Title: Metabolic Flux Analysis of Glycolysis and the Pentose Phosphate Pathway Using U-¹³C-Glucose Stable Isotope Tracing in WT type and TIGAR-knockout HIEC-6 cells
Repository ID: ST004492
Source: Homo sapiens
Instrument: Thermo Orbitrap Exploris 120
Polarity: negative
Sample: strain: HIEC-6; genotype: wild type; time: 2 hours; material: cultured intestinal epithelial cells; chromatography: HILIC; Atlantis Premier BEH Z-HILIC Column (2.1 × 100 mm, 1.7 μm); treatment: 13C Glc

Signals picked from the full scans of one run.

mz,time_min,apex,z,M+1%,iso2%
997.490,4.31,2.4e5,-,-,-
401.130,4.31,1.9e5,-,-,-
955.988,4.31,5.0e5,-,-,-
914.987,4.31,4.9e5,-,-,-
873.985,4.31,4.9e5,-,-,-
844.964,4.31,3.5e5,-,-,-
751.481,4.31,2.0e5,-,-,-
732.016,4.31,2.0e5,-,-,-
143.022,4.32,1.1e6,-,-,-
915.960,4.32,2.7e5,-,-,-
97.672,4.32,2.0e5,-,-,-
1008.970,4.33,6.1e5,-,-,-
791.982,4.33,5.5e5,-,-,-
833.485,4.33,3.5e5,-,-,-
209.004,4.33,1.9e5,-,-,-
926.967,4.33,5.3e5,-,-,-
803.962,4.33,2.2e5,-,-,-
223.028,4.34,4.7e5,-,-,-
967.968,4.34,2.8e5,-,-,-
70.338,4.35,1.3e6,-,-,-
902.066,4.35,4.5e5,-,-,-
387.012,4.35,2.4e5,-,-,-
492.051,4.36,1.1e6,-,-,-
656.057,4.36,1.0e6,-,-,-
203.087,4.36,9.6e5,-,-,-
191.984,4.36,7.6e5,-,-,-
820.063,4.36,6.2e5,-,-,-
832.983,4.36,4.5e5,-,-,-
328.045,4.36,4.1e5,-,-,-
984.069,4.36,2.2e5,-,-,-
574.054,4.36,9.2e5,-,-,-
410.048,4.36,7.0e5,-,-,-
979.949,4.36,2.0e5,2,62,-
202.026,4.36,1.9e5,-,-,-
860.995,4.36,1.9e5,-,-,-
223.028,4.37,5.2e5,-,-,-
750.980,4.37,3.4e5,-,-,-
833.957,4.37,2.7e5,1,37,-
821.067,4.37,1.9e5,-,-,-
738.060,4.37,7.8e5,-,-,-
201.025,4.38,9.6e5,-,-,-
127.001,4.38,5.0e5,-,-,-
130.087,4.38,2.6e5,-,-,-
100.040,4.38,2.5e5,-,-,-
387.044,4.38,2.5e5,-,-,-
493.054,4.38,2.0e5,-,-,-
575.057,4.38,1.8e5,-,-,-
218.958,4.39,3.1e5,-,-,-
885.965,4.39,2.7e5,-,-,-
236.977,4.39,5.2e5,-,-,-
305.079,4.40,2.3e5,-,-,-
116.929,4.40,1.1e6,-,-,-
216.099,4.41,3.1e5,-,-,-
238.969,4.41,2.7e5,-,-,-
130.087,4.41,2.4e5,-,-,-
762.961,4.41,1.9e5,-,-,-
236.971,4.41,1.6e6,-,-,-
143.991,4.41,3.1e5,-,-,-
750.956,4.41,2.0e5,-,-,-
85.004,4.42,3.5e5,-,-,-
668.952,4.42,1.8e5,-,-,-
335.148,4.43,2.3e5,-,-,-
190.986,4.44,2.5e5,-,-,-
751.954,4.44,2.0e5,1,52,-
142.020,4.45,1.7e6,-,-,-
196.994,4.45,2.1e5,-,-,-
290.088,4.45,5.7e5,-,-,-
221.031,4.46,7.4e5,-,-,-
119.017,4.46,1.0e6,1,6,4
237.091,4.46,7.3e5,-,-,-
208.119,4.46,3.2e5,-,-,-
83.025,4.46,2.7e5,-,-,-
754.011,4.46,2.0e5,1,28,-
320.034,4.47,5.5e5,1,12,-
402.037,4.47,5.2e5,1,13,-
484.040,4.47,3.9e5,-,-,-
566.043,4.47,3.2e5,-,-,-
648.046,4.47,3.1e5,1,19,-
672.007,4.47,2.7e5,1,23,-
179.056,4.47,2.2e5,-,-,-
200.057,4.47,2.2e5,-,-,-
128.035,4.47,9.8e5,-,-,-
171.039,4.47,9.5e5,-,-,-
106.981,4.47,9.0e5,-,-,-
154.062,4.47,5.9e5,-,-,-
135.030,4.47,5.8e5,-,-,-
223.028,4.47,5.6e5,-,-,-
89.024,4.47,5.1e5,-,-,-
261.053,4.47,3.4e5,-,-,-
238.031,4.47,3.2e5,-,-,-
185.054,4.47,2.9e5,-,-,-
178.984,4.47,2.8e5,-,-,-
170.043,4.47,2.7e5,-,-,-
189.966,4.47,2.6e5,-,-,-
298.130,4.47,2.2e5,-,-,-
249.987,4.47,2.1e5,-,-,-
118.051,4.48,1.9e6,-,-,-
215.065,4.48,5.1e5,-,-,-
196.994,4.48,5.0e5,-,-,-
417.092,4.48,2.0e5,-,-,-
256.091,4.48,5.7e5,-,-,-
154.947,4.48,5.3e5,-,-,-
314.110,4.48,3.7e5,-,-,-
172.958,4.48,3.7e5,-,-,-
250.985,4.48,2.3e5,-,-,-
88.040,4.49,1.4e6,-,-,-
167.044,4.49,1.3e6,1,14,-
332.090,4.49,9.8e5,1,12,-
101.072,4.49,9.7e5,-,-,-
146.059,4.49,7.7e5,-,-,-
335.090,4.49,6.5e5,1,12,-
257.075,4.49,5.8e5,-,-,-
251.063,4.49,2.8e5,-,-,-
188.984,4.49,2.6e5,-,-,-
303.081,4.49,2.2e5,-,-,-
577.059,4.49,2.2e5,-,-,-
499.218,4.49,2.0e5,-,-,-
106.981,4.49,1.2e6,-,-,-
203.020,4.49,8.9e5,-,-,-
100.934,4.49,8.1e5,-,-,-
487.178,4.49,6.0e5,1,18,-
295.102,4.50,4.0e5,-,-,-
251.005,4.50,2.8e5,-,-,-
258.987,4.50,2.7e5,-,-,-
671.195,4.50,2.5e5,-,-,-
78.279,4.50,2.0e5,-,-,-
421.137,4.50,6.9e5,1,16,-
245.972,4.50,6.1e5,-,-,-
275.032,4.50,2.8e5,-,-,-
146.059,4.50,1.4e6,1,14,-
244.974,4.50,1.3e6,1,10,-
262.001,4.50,5.6e5,-,-,-
82.030,4.50,5.4e5,-,-,-
589.188,4.50,3.9e5,-,-,-
203.082,4.50,3.4e5,-,-,-
839.245,4.50,2.0e5,-,-,-
101.072,4.51,1.9e6,1,5,-
395.116,4.51,1.5e6,1,15,-
563.167,4.51,1.4e6,1,23,-
182.987,4.51,1.4e6,-,-,-
84.045,4.51,1.2e6,-,-,-
125.036,4.51,1.0e6,-,-,-
477.119,4.51,1.0e6,1,14,-
201.071,4.51,9.8e5,-,-,-
99.950,4.51,5.0e5,-,-,-
813.221,4.51,4.5e5,1,25,-
101.934,4.51,2.9e5,-,-,-
97.041,4.51,2.8e5,-,-,-
757.240,4.51,2.5e5,-,-,-
86.025,4.51,1.9e5,-,-,-
164.976,4.51,1.9e5,-,-,-
649.215,4.51,1.9e6,1,21,6
203.087,4.51,1.5e6,-,-,-
115.921,4.51,1.3e6,-,-,-
817.266,4.51,1.3e6,1,31,-
494.117,4.51,7.2e5,1,23,-
348.049,4.51,6.8e5,1,15,-
493.120,4.51,4.7e5,-,-,-
899.269,4.51,4.7e5,1,34,-
985.317,4.51,4.6e5,1,37,-
261.003,4.51,3.3e5,-,-,-
330.024,4.51,3.2e5,-,-,-
202.074,4.51,2.8e5,-,-,-
332.020,4.51,2.7e5,-,-,-
585.148,4.51,2.4e5,-,-,-
661.171,4.51,2.1e5,-,-,-
314.110,4.52,1.6e6,-,-,-
243.976,4.52,1.5e6,-,-,-
731.218,4.52,9.6e5,1,32,-
347.051,4.52,9.0e5,1,12,35
335.095,4.52,3.4e5,-,-,-
114.934,4.52,3.2e5,-,-,-
99.056,4.52,3.1e5,-,-,-
503.145,4.52,3.0e5,-,-,-
98.025,4.52,2.9e5,-,-,-
707.174,4.52,2.3e5,-,-,-
662.169,4.52,2.1e5,-,-,-
134.895,4.52,2.0e5,-,-,-
202.079,4.52,1.9e6,-,-,-
645.170,4.52,7.3e5,1,21,-
199.986,4.52,2.8e5,-,-,-
329.087,4.52,2.5e5,-,-,-
262.998,4.52,1.9e5,-,-,-
313.101,4.53,7.1e5,1,11,-
167.044,4.53,2.0e6,-,-,-
117.929,4.53,7.0e5,-,-,-
559.122,4.53,5.6e5,-,-,-
727.173,4.53,5.3e5,1,19,-
417.098,4.53,3.0e5,-,-,-
134.047,4.53,2.2e5,-,-,-
641.125,4.54,4.7e5,-,-,-
499.101,4.54,4.4e5,-,-,-
581.104,4.54,3.0e5,-,-,-
667.151,4.54,2.7e5,-,-,-
809.176,4.54,2.1e5,-,-,-
286.102,4.54,1.3e6,1,9,-
322.113,4.54,6.0e5,-,-,-
309.068,4.54,4.7e5,-,-,-
168.989,4.54,4.7e5,-,-,-
391.071,4.54,4.4e5,-,-,-
231.043,4.54,2.6e5,-,-,-
114.949,4.55,4.8e5,-,-,-
257.075,4.55,3.0e5,-,-,-
723.128,4.55,3.0e5,1,27,-
473.074,4.55,5.1e5,-,-,-
249.047,4.55,4.7e5,-,-,-
331.050,4.55,4.4e5,-,-,-
495.056,4.55,3.9e5,1,15,-
555.077,4.55,3.6e5,1,30,-
205.017,4.55,2.9e5,-,-,-
637.080,4.55,2.8e5,-,-,-
413.053,4.55,6.3e5,1,12,-
114.934,4.55,5.5e5,-,-,-
577.059,4.55,3.6e5,1,20,-
719.084,4.55,2.2e5,-,-,-
154.947,4.56,7.1e5,-,-,-
98.949,4.56,5.5e5,-,-,-
84.951,4.56,3.8e5,-,-,-
251.005,4.56,2.8e5,-,-,-
100.946,4.56,2.1e5,-,-,-
305.023,4.57,2.0e6,1,8,2
201.026,4.57,1.0e6,-,-,-
82.954,4.57,9.3e5,-,-,-
317.977,4.57,5.3e5,1,13,-
398.982,4.57,2.7e5,-,-,-
232.925,4.57,2.2e5,-,-,-
743.045,4.57,1.9e5,-,-,-
387.026,4.57,1.3e6,1,14,-
195.906,4.57,1.1e6,1,12,-
272.883,4.57,8.9e5,-,-,-
114.934,4.57,7.2e5,-,-,-
551.032,4.57,5.7e5,-,-,-
480.985,4.57,3.5e5,-,-,-
273.883,4.57,1.9e5,-,-,-
117.929,4.58,1.9e6,-,-,-
236.953,4.58,1.3e6,-,-,-
154.947,4.58,8.5e5,-,-,-
314.930,4.58,4.9e5,1,22,-
399.980,4.58,4.5e5,-,-,-
192.911,4.58,3.9e5,-,-,-
176.895,4.58,3.4e5,-,-,-
218.942,4.58,2.4e5,-,-,-
237.953,4.58,2.0e5,-,-,-
223.020,4.58,1.5e6,1,7,-
469.029,4.58,7.5e5,1,14,-
481.983,4.58,7.1e5,-,-,-
172.958,4.58,5.1e5,-,-,-
656.997,4.58,3.5e5,1,21,-
739.000,4.58,2.5e5,-,-,-
574.993,4.58,2.4e5,1,22,-
410.987,4.58,2.1e5,-,-,-
178.984,4.58,2.1e5,-,-,-
238.913,4.58,2.0e5,-,-,-
74.025,4.59,9.2e5,-,-,-
114.934,4.59,8.3e5,-,-,-
191.984,4.59,6.8e5,-,-,-
196.994,4.59,3.8e5,-,-,-
633.035,4.59,3.7e5,1,22,-
117.929,4.59,1.5e6,-,-,-
135.030,4.59,8.3e5,-,-,-
159.939,4.59,7.8e5,-,-,-
109.041,4.59,7.7e5,-,-,-
114.949,4.59,5.7e5,-,-,-
173.093,4.59,5.7e5,1,13,-
89.024,4.60,9.6e5,1,5,-
645.014,4.60,2.1e5,1,22,-
563.011,4.60,4.0e5,-,-,-
316.979,4.60,2.1e5,-,-,-
128.035,4.61,1.5e6,-,-,-
195.051,4.61,1.3e6,1,7,-
113.036,4.61,9.7e5,-,-,-
109.041,4.61,7.7e5,-,-,-
209.155,4.61,4.9e5,-,-,-
164.039,4.61,4.7e5,-,-,-
356.040,4.61,4.2e5,1,15,32
119.017,4.61,3.6e5,-,-,-
178.072,4.61,2.8e5,-,-,-
139.043,4.61,2.1e5,-,-,-
89.024,4.61,1.1e6,1,4,-
402.165,4.61,1.1e6,1,15,-
152.996,4.61,9.2e5,-,-,-
135.030,4.61,8.3e5,1,7,12
562.126,4.61,4.9e5,-,-,-
168.043,4.61,4.8e5,-,-,-
481.008,4.61,4.3e5,-,-,-
399.005,4.61,4.3e5,1,12,-
75.009,4.61,2.7e5,-,-,-
319.091,4.61,2.3e5,-,-,-
257.043,4.61,2.3e5,-,-,-
197.022,4.61,1.9e5,-,-,-
216.099,4.62,5.2e5,1,11,-
655.223,4.62,4.9e5,1,25,12
644.129,4.62,2.7e5,1,21,-
253.145,4.62,2.1e5,-,-,-
324.083,4.62,2.0e5,-,-,-
398.120,4.62,1.4e6,1,14,-
299.097,4.62,1.3e6,1,11,-
165.040,4.62,9.8e5,1,7,-
573.219,4.62,6.9e5,1,21,-
737.226,4.62,6.6e5,1,24,-
480.123,4.62,5.9e5,1,20,-
78.959,4.62,4.7e5,-,-,-
245.090,4.62,4.3e5,-,-,-
388.149,4.62,4.2e5,1,14,-
234.999,4.62,3.3e5,-,-,-
170.057,4.62,3.2e5,-,-,-
288.120,4.62,3.1e5,1,16,-
819.229,4.62,2.7e5,1,35,-
271.001,4.62,2.5e5,-,-,-
292.072,4.62,2.5e5,-,-,-
253.009,4.62,2.4e5,-,-,-
70.030,4.62,1.9e5,-,-,-
317.002,4.62,1.9e5,-,-,-
114.020,4.63,1.0e6,-,-,-
171.006,4.63,7.2e5,-,-,-
95.025,4.63,3.9e5,-,-,-
384.172,4.63,3.4e5,-,-,-
228.064,4.63,2.8e5,-,-,-
656.108,4.63,2.4e5,-,-,-
246.987,4.63,2.1e5,-,-,-
243.077,4.63,2.0e5,-,-,-
154.062,4.63,1.6e6,-,-,-
186.038,4.63,5.9e5,-,-,-
285.082,4.63,4.6e5,-,-,-
102.056,4.63,3.2e5,-,-,-
361.138,4.64,1.0e6,1,17,-
245.075,4.64,8.5e5,-,-,-
213.049,4.64,2.2e5,-,-,-
293.176,4.64,2.1e5,-,-,-
165.041,4.64,7.9e5,-,-,-
189.013,4.64,6.6e5,-,-,-
117.929,4.65,1.1e6,-,-,-
281.087,4.65,3.2e5,-,-,-
72.009,4.65,8.9e5,-,-,-
161.994,4.65,4.6e5,-,-,-
142.925,4.65,4.1e5,-,-,-
144.028,4.65,4.0e5,-,-,-
268.041,4.65,2.6e5,-,-,-
192.911,4.65,2.1e5,-,-,-
105.039,4.66,9.7e5,-,-,-
234.070,4.66,3.2e5,-,-,-
144.944,4.66,2.7e5,-,-,-
107.045,4.66,2.2e5,-,-,-
232.057,4.66,1.9e5,-,-,-
264.998,4.66,1.9e5,-,-,-
218.958,4.66,2.7e5,-,-,-
446.152,4.66,2.6e5,1,23,-
160.936,4.67,1.7e6,-,-,-
189.013,4.67,1.7e6,1,4,2
159.939,4.67,8.7e5,-,-,-
220.974,4.67,3.2e5,-,-,-
265.995,4.67,1.9e5,-,-,-
186.038,4.67,1.9e6,-,-,-
350.044,4.67,3.4e5,1,13,-
219.976,4.67,3.3e5,-,-,-
100.934,4.67,3.3e5,-,-,-
115.921,4.67,3.0e5,-,-,-
144.028,4.67,3.0e5,-,-,-
458.192,4.67,2.3e5,-,-,-
559.072,4.67,2.3e5,-,-,-
477.069,4.67,2.0e5,-,-,-
432.048,4.68,4.4e5,-,-,-
514.051,4.68,3.1e5,-,-,-
383.982,4.68,1.9e5,-,-,-
161.936,4.68,2.6e5,-,-,-
85.004,4.69,2.6e5,-,-,-
596.054,4.69,2.3e5,-,-,-
192.911,4.69,7.0e5,-,-,-
191.984,4.69,6.3e5,-,-,-
272.883,4.69,1.5e6,-,-,-
114.934,4.69,1.0e6,-,-,-
179.056,4.69,5.0e5,-,-,-
238.913,4.69,4.5e5,-,-,-
196.903,4.69,3.4e5,-,-,-
176.895,4.70,6.7e5,-,-,-
145.062,4.70,5.8e5,-,-,-
134.895,4.70,5.6e5,-,-,-
314.930,4.70,2.1e5,1,23,-
273.883,4.70,3.5e5,-,-,-
236.953,4.71,9.0e5,1,5,4
192.911,4.71,8.0e5,-,-,-
177.903,4.71,2.3e5,-,-,-
574.994,4.71,1.9e5,1,26,-
480.985,4.71,2.6e5,-,-,-
304.979,4.71,2.2e5,-,-,-
410.987,4.71,2.1e5,-,-,-
196.905,4.71,2.0e5,-,-,-
656.997,4.71,2.0e5,1,20,-
266.909,4.71,1.9e5,-,-,-
278.981,4.72,1.4e6,-,-,-
99.926,4.72,4.9e5,-,-,-
215.033,4.73,7.7e5,-,-,-
161.046,4.73,6.1e5,1,10,-
98.949,4.73,4.4e5,-,-,-
82.954,4.73,4.3e5,-,-,-
118.918,4.73,3.1e5,-,-,-
199.072,4.73,2.3e5,-,-,-
238.969,4.73,2.2e5,-,-,-
87.009,4.73,2.2e5,-,-,-
279.981,4.73,2.0e5,-,-,-
